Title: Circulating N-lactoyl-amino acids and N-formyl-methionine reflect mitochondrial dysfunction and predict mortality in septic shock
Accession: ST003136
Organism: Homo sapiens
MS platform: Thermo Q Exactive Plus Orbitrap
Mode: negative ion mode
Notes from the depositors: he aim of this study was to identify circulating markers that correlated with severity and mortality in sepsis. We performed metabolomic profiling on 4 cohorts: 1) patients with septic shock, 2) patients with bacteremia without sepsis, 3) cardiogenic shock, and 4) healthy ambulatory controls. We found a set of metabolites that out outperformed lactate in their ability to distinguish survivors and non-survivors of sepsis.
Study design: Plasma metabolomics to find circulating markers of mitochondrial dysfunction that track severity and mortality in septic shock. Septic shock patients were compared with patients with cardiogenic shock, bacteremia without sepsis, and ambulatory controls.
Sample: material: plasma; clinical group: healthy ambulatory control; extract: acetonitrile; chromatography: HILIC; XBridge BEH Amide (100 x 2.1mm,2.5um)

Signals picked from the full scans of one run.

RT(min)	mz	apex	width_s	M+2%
1.61	509.289	6.6e5	3	-
1.61	167.108	6.4e5	6	-
1.61	306.059	6.3e5	5	-
1.61	200.072	5.3e5	5	-
1.61	278.061	4.0e5	6	-
1.61	221.082	3.9e5	3	-
1.61	325.202	3.7e5	5	-
1.61	507.273	3.4e5	5	-
1.61	82.954	3.2e5	6	-
1.61	201.150	2.9e5	3	-
1.61	199.098	2.8e5	5	-
1.61	121.102	2.8e5	5	-
1.61	243.197	2.7e5	12	-
1.61	253.145	2.4e5	7	-
1.61	217.024	2.3e5	7	-
1.61	155.108	1.8e5	7	-
1.61	361.179	1.7e5	3	-
1.61	311.223	1.6e5	5	-
1.61	108.021	1.4e5	5	-
1.61	220.976	1.1e5	6	-
1.61	84.951	9.9e4	6	-
1.61	74.025	9.2e4	71	-
1.61	125.991	8.0e4	5	-
1.61	423.240	7.5e4	10	-
1.61	265.075	7.4e4	13	-
1.61	399.152	7.2e4	5	-
1.61	431.317	7.0e4	7	-
1.61	267.091	5.5e4	18	-
1.61	132.868	5.2e4	9	-
1.63	106.041	8.2e5	6	-
1.63	98.025	6.2e5	13	-
1.63	91.030	6.2e5	5	-
1.63	344.989	5.1e5	9	-
1.63	761.582	4.4e5	6	-
1.63	407.059	3.6e5	6	-
1.63	183.103	3.5e5	7	-
1.63	279.048	3.5e5	5	-
1.63	95.025	3.3e5	107	-
1.63	497.122	3.0e5	6	-
1.63	833.519	2.9e5	5	-
